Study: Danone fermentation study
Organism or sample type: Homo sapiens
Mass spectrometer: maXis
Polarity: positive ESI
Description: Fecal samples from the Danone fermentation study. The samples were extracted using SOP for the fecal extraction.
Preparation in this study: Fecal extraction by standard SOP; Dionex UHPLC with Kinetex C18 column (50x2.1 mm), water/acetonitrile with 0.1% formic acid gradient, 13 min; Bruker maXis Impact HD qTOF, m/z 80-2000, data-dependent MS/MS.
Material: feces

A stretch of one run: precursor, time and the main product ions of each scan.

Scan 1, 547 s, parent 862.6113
strong (>30%): 563.374 447.293 331.225 302.208 291.217 273.186 244.164 233.175 215.146 186.124 175.133 117.091 115.076 101.096
medium (5-30%): 859.086 858.580 795.547 737.500 680.463 679.457 621.417 505.335 389.256 371.235 331.732 264.182 243.154 235.159 206.138 197.116 176.136 159.137 157.121 157.104 99.080 81.031

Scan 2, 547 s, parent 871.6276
strong (>30%): 871.626 593.275 533.256
medium (5-30%): 869.632 869.145 868.649 854.601 853.581 796.551 795.538 739.510 738.506 737.511 680.464 679.459 622.422 621.422 594.279 592.266 563.371 534.254 505.335 448.298 447.290 389.253 331.206 313.200 302.203 244.167 233.177 215.147 175.133 157.123 117.090 115.075 81.032

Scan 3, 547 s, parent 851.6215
strong (>30%): 807.994 291.217 262.195 233.175 204.155 175.135 117.091 115.076 101.097 99.080 87.042
medium (5-30%): 850.097 849.089 848.649 847.606 805.502 737.505 657.474 599.442 483.347 387.288 378.274 349.268 320.232 300.219 234.180 231.159 224.168 215.162 181.122 176.132 157.121 137.107 118.092 108.086 101.073

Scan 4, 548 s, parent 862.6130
strong (>30%): 679.460 447.292 302.205 273.186 244.166 233.175 215.145 186.124 175.132 117.091 101.096 99.081
medium (5-30%): 862.609 859.587 859.085 858.582 853.584 795.542 738.503 737.499 680.463 621.419 563.378 506.337 505.333 503.321 389.250 360.252 331.232 302.712 291.216 159.137 157.122 115.075 87.044 81.031

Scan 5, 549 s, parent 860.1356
strong (>30%): 858.585 737.495 679.460 621.418 563.376 505.338 447.294 389.254 331.226 302.209 273.188 244.166 233.172 215.146 186.125 175.133 117.091 115.075 101.095
medium (5-30%): 858.078 857.580 856.598 853.584 795.549 738.504 680.469 619.398 503.315 360.246 291.213 255.157 159.137 157.122 99.081 87.043 81.031

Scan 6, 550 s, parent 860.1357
strong (>30%): 858.578 857.572 853.589 795.544 737.503 679.462 621.419 563.380 505.338 447.295 389.260 331.228 302.206 273.187 244.166 233.174 215.144 186.124 175.132 157.121 117.091 115.075 101.096 99.080 87.044
medium (5-30%): 796.545 738.507 680.460 677.440 622.421 619.397 506.342 360.250 313.198 302.712 291.215

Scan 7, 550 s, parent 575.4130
strong (>30%): 573.447 573.383 505.334 233.176 215.143 195.806 175.132 137.107 117.092 108.087 101.097 99.081 81.032
medium (5-30%): 573.517 563.372 447.293 389.247 367.269 365.133 337.102 302.202 291.217 273.184 244.165 224.175 206.140 204.156 193.145 186.122 185.116 166.128 157.103 116.084 115.075 113.135 87.045

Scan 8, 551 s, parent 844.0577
strong (>30%): 844.060 841.582 841.081
medium (5-30%): 842.087 840.902 820.556 229.144 200.122 87.044
weak (<5%): 842.262 841.911 841.243 841.197 840.594 840.271 839.925 821.562 821.065 591.378 526.369 475.284 457.285 417.250 316.206 287.685 287.185 258.161 233.176 203.126 177.124 175.132 157.122 117.092 101.099 99.080 81.029

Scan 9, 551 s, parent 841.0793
strong (>30%): 841.082 87.044
medium (5-30%): 839.472 839.288 839.101 838.613 837.578 822.056 821.568 821.055 820.549 791.538 777.534 757.525 631.401 591.384 527.406 505.339 501.388 359.207 316.210 291.214 285.217 258.171 229.143 203.129 200.117 176.133 167.130 157.126 145.089 117.090 101.095 99.081 81.030

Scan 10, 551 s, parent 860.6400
strong (>30%): 859.083 858.582 795.545 737.508 679.458 621.421 563.378 505.336 447.295 389.252 302.209 273.187 244.164 233.175 215.147 186.125 175.133 157.122 117.091 115.074 101.097 99.080
medium (5-30%): 858.083 857.576 853.581 835.574 796.553 738.513 680.461 622.415 564.384 445.282 331.222 206.139 159.137 87.044

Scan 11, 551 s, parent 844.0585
strong (>30%): 844.063 841.585 841.081
medium (5-30%): 842.088 821.054 117.090 87.044
weak (<5%): 841.914 841.416 841.232 840.924 840.588 840.272 821.564 820.554 737.507 563.382 475.293 417.246 365.139 345.729 341.198 337.102 316.207 287.692 287.188 258.168 233.177 229.144 203.126 200.120 175.133 115.076 101.095 99.081 81.031

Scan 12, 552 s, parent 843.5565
strong (>30%): 843.556 841.581
medium (5-30%): 841.914 841.085 821.557 821.060 820.553 87.043
weak (<5%): 841.495 841.240 840.999 840.609 839.604 798.062 792.533 792.041 791.537 649.426 591.364 533.317 527.423 487.336 476.291 475.289 417.250 415.237 371.242 365.134 319.210 258.160 203.129 200.117 175.130 115.074 101.096 81.033

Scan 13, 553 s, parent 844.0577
strong (>30%): 844.060 841.582 841.080
medium (5-30%): 842.082 841.234 821.055 820.563 203.128 87.044
weak (<5%): 842.257 841.916 840.895 840.635 821.554 631.413 533.332 527.407 497.287 418.246 417.255 389.250 371.235 359.208 316.210 273.194 258.147 233.180 229.143 206.138 200.121 157.121 118.093 117.091 115.078 99.079 81.029

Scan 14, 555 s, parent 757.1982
strong (>30%): 525.349 505.329 467.313 447.293 233.178 175.134 117.091 99.081 87.043 81.031
medium (5-30%): 755.535 754.561 739.498 737.510 679.452 583.382 563.376 554.372 496.334 448.283 438.790 438.292 409.264 389.250 313.201 306.208 287.184 273.188 267.175 255.155 215.144 197.113 157.125 137.105 115.074 101.095

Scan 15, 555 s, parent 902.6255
strong (>30%): 902.627
medium (5-30%): 900.654 900.142 899.685 898.657 734.541 175.131
weak (<5%): 900.268 899.555 899.134 893.958 893.130 892.116 790.895 737.537 736.559 735.545 735.497 732.657 679.456 621.415 587.551 564.386 563.375 503.277 447.304 371.244 331.222 329.188 327.277 235.152 233.171 213.085 117.089 115.075 87.038

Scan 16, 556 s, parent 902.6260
strong (>30%): 902.625
medium (5-30%): 900.652 900.146 899.704 899.647 734.533 117.090
weak (<5%): 900.534 899.940 899.883 899.765 899.521 899.157 898.684 891.648 874.116 815.533 795.540 793.529 738.508 735.550 735.449 733.666 732.659 680.465 621.410 590.376 563.371 561.353 505.331 447.301 389.247 233.177 215.150 175.130 87.044

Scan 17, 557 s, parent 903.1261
strong (>30%): 903.128
medium (5-30%): 901.623 901.147 900.648 900.150
weak (<5%): 899.957 899.684 899.625 899.125 898.679 892.125 854.591 796.537 795.535 737.526 736.540 735.526 734.524 732.650 679.457 587.546 563.370 535.371 487.332 448.300 447.293 389.251 313.197 244.166 233.169 175.130 117.090 101.097 99.079 87.042 81.031

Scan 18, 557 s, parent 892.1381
strong (>30%): 889.658 505.332 273.185 244.166 233.175 175.133 117.090 99.080
medium (5-30%): 888.104 853.585 796.550 737.504 735.491 679.469 621.422 619.403 563.381 503.322 447.293 429.285 389.256 371.244 360.753 360.247 331.229 302.206 291.217 215.147 186.126 159.137 157.119 118.093 115.075 101.095 87.044 81.031

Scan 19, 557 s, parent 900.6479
strong (>30%): 900.647 898.180
medium (5-30%): 899.143 898.659 897.658 896.679 853.576 796.570 795.527 793.523 738.500 737.516 735.525 734.526 732.656 680.441 679.459 622.435 621.423 587.547 563.379 505.331 487.323 447.292 389.250 302.208 291.218 233.173 175.134 117.090 101.094 101.073 99.082 87.044

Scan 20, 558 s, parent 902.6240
strong (>30%): 902.623
medium (5-30%): 900.648 900.147
weak (<5%): 900.530 899.968 899.681 899.632 899.132 898.662 892.132 796.542 795.544 737.503 735.535 734.534 733.652 679.460 622.426 621.417 563.378 505.334 503.324 447.284 445.280 389.255 371.241 302.711 273.185 233.175 215.147 175.135 157.121 117.090 115.076 87.045 81.031

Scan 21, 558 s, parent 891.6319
strong (>30%): 563.374 331.225 273.187 244.164 233.174 215.146 186.123 175.132 117.091 99.080
medium (5-30%): 889.658 889.101 888.617 888.112 887.603 853.570 795.555 737.501 679.459 677.434 621.418 619.397 564.374 506.333 505.330 447.312 418.289 389.256 371.242 360.247 331.725 302.209 157.120 115.073 101.097 87.042

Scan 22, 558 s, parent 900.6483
strong (>30%): 900.651 621.416 117.091
medium (5-30%): 899.145 898.664 898.511 898.176 897.658 853.580 842.901 841.627 795.536 737.509 735.497 734.537 680.467 679.462 622.427 564.381 563.378 561.353 505.337 447.293 389.255 387.235 371.236 331.731 331.205 233.173 175.130 157.125 157.102 99.079 87.042 81.033

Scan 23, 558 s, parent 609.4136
strong (>30%): 609.412
medium (5-30%): 607.445 389.248 267.181 186.125 115.075
weak (<5%): 606.479 563.384 554.369 387.242 380.253 327.191 321.192 306.207 305.876 286.872 248.168 228.811 215.148 175.138 159.115 157.105 117.091 99.080 81.030

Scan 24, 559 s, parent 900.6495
strong (>30%): 900.651
medium (5-30%): 899.137 898.683 898.173 897.664 893.142 854.583 853.590 796.535 795.546 739.523 738.509 737.500 734.521 680.467 679.459 622.424 621.417 563.382 505.338 447.297 445.275 389.250 387.244 331.211 291.218 233.174 186.125 175.132 157.124 117.090 115.076 99.082
weak (<5%): 891.632 677.448 159.141

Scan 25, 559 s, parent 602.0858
strong (>30%): 409.270 319.188 175.133 117.092
medium (5-30%): 600.084 599.437 583.387 564.372 563.385 545.367 505.332 504.321 448.304 447.294 444.353 438.797 438.286 389.253 373.278 365.132 331.215 322.202 320.191 313.190 286.861 273.189 267.187 247.830 244.162 233.173 228.817 197.110 186.124 118.093 99.080 81.029

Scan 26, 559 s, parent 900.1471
strong (>30%): 900.146
medium (5-30%): 898.170 897.667 892.145 891.629 853.582 796.544 795.548 738.504 737.503 735.535 734.530 679.459 622.414 621.416 563.378 505.336 447.289 389.249 331.218 233.173 175.134 117.091 99.079 87.044
weak (<5%): 892.643 854.575 841.561 739.511 619.394 445.285 371.238 244.165 215.146 157.119

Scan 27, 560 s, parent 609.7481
strong (>30%): 609.748
medium (5-30%): 608.089 247.833
weak (<5%): 606.476 602.755 563.371 505.332 496.825 485.336 447.282 447.254 445.269 438.295 409.272 389.254 331.204 273.190 273.161 244.169 228.816 215.145 186.125 185.114 175.132 117.092 115.077 99.081 87.045 81.032

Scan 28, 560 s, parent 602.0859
strong (>30%): 600.414 599.466 599.390 505.338 447.290 443.353 438.794 438.289 409.268 408.262 319.187 305.870 273.187 247.830 233.177 215.143 206.140 186.127 185.118 117.091 99.081
medium (5-30%): 503.323 467.301 389.249 380.251 351.224 325.212 320.190 313.199 302.211 267.175 244.163 175.131 115.077 108.086 81.030

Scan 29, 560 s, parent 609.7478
strong (>30%): 609.747
medium (5-30%): 389.256 117.089
weak (<5%): 607.756 607.451 564.377 563.381 525.345 496.838 448.303 447.290 445.275 409.264 355.265 331.228 325.223 305.877 286.197 267.177 247.827 244.165 228.817 215.143 186.124 175.133 157.105 115.076 99.078 81.030

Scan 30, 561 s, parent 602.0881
strong (>30%): 600.431 599.428 563.379 447.291 444.354 443.349 438.288 409.769 389.251 319.186 273.190 247.830 186.118 175.129 117.089 101.098 99.081 81.030
medium (5-30%): 505.332 467.815 467.308 448.300 445.275 429.283 351.220 320.190 306.202 302.209 273.695 267.178 255.163 248.161 244.163 233.171 215.146 157.122

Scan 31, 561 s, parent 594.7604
strong (>30%): 505.334 447.296 310.310 244.164 233.174 175.132 166.129 137.106 117.090 115.075 108.085 81.031
medium (5-30%): 594.754 564.376 563.363 445.277 389.262 369.258 349.258 327.334 313.199 302.714 264.266 253.843 224.158 206.144 204.154 195.801 186.129 185.114 157.124 157.103 101.096 99.081 99.041 87.043

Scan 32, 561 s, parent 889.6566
strong (>30%): 888.104 887.595 853.589 795.541 737.501 679.463 621.419 563.377 505.338 447.295 389.252 302.207 273.186 244.167 233.174 215.145 186.124 175.133 157.121 117.091 115.076 101.096 99.080
medium (5-30%): 887.104 886.598 796.547 738.505 735.490 622.418 360.249 331.231 302.711 291.215 159.139 87.044 81.032

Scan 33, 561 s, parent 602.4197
strong (>30%): 600.414 599.738 599.425 563.383 505.333 496.332 467.814 467.305 447.289 438.299 409.271 389.245 380.748 380.249 350.214 319.187 313.204 302.209 273.187 267.179 248.165 247.831 233.172 215.148 186.128 175.132 117.091 99.079 81.032
medium (5-30%): 600.067 443.352 305.875 291.217 267.850 157.119 115.075

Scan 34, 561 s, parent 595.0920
strong (>30%): 563.381 447.296 389.253 311.316 310.312 273.190 244.170 233.176 215.147 195.804 195.148 175.134 166.129 157.119 137.107 117.091 115.078 108.085 99.083 87.042 81.031
medium (5-30%): 505.334 371.240 309.328 302.221 291.214 279.198 271.881 264.268 235.159 204.159 186.125 177.119 176.136 167.125 99.042

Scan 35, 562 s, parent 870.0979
strong (>30%): 870.102 594.278 593.274 534.256 533.251 87.044
medium (5-30%): 868.129 867.684 867.610 866.595 851.080 850.578 850.068 849.564 821.555 820.563 711.661 710.664 707.462 699.489 692.642 595.277 592.270 459.204 399.245 359.203 319.215 298.274 291.198 262.250 207.123 203.126 175.133 117.088 99.080 81.030

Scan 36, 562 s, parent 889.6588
strong (>30%): 888.107 887.600 853.586 795.546 737.501 679.457 621.418 563.377 505.338 447.296 389.249 360.248 331.228 302.208 273.188 244.165 233.175 215.145 186.123 175.133 157.122 117.091 115.075 101.097 99.080
medium (5-30%): 887.093 854.587 796.548 793.525 680.466 313.196 302.711 291.217 159.138 157.106 87.042

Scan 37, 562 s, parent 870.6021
strong (>30%): 870.602 849.575 593.274 533.254 87.043
medium (5-30%): 868.621 868.129 867.711 867.624 851.125 850.576 850.072 823.532 821.520 797.572 711.666 710.657 707.448 595.279 594.276 592.268 534.261 461.224 459.214 365.130 319.210 280.266 229.140 207.122 203.128 197.112 175.131 157.124 145.088 117.091 81.031

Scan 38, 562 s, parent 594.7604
strong (>30%): 447.294 389.249 244.166 233.176 215.152 195.803 186.123 175.134 157.122 137.106 117.090 108.085 99.080
medium (5-30%): 576.578 563.370 505.335 327.330 313.202 312.229 311.313 310.312 279.201 273.191 264.270 255.151 253.845 234.837 215.816 206.137 204.155 166.125 145.102 115.076 101.096 87.044 81.033

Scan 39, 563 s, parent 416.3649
strong (>30%): 416.364 151.075
medium (5-30%): 205.123 191.105 177.093 152.080 150.067
weak (<5%): 219.137 163.074 123.079 122.073

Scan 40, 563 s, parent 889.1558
strong (>30%): 887.607 795.543 737.503 679.460 621.418 563.377 505.337 447.295 389.255 331.226 302.207 273.188 244.165 233.175 215.144 186.123 175.133 157.121 117.091 101.096 99.080
medium (5-30%): 886.130 853.591 796.546 738.508 680.463 622.419 445.279 418.292 360.252 302.709 291.214 159.137 115.074 87.044 81.032
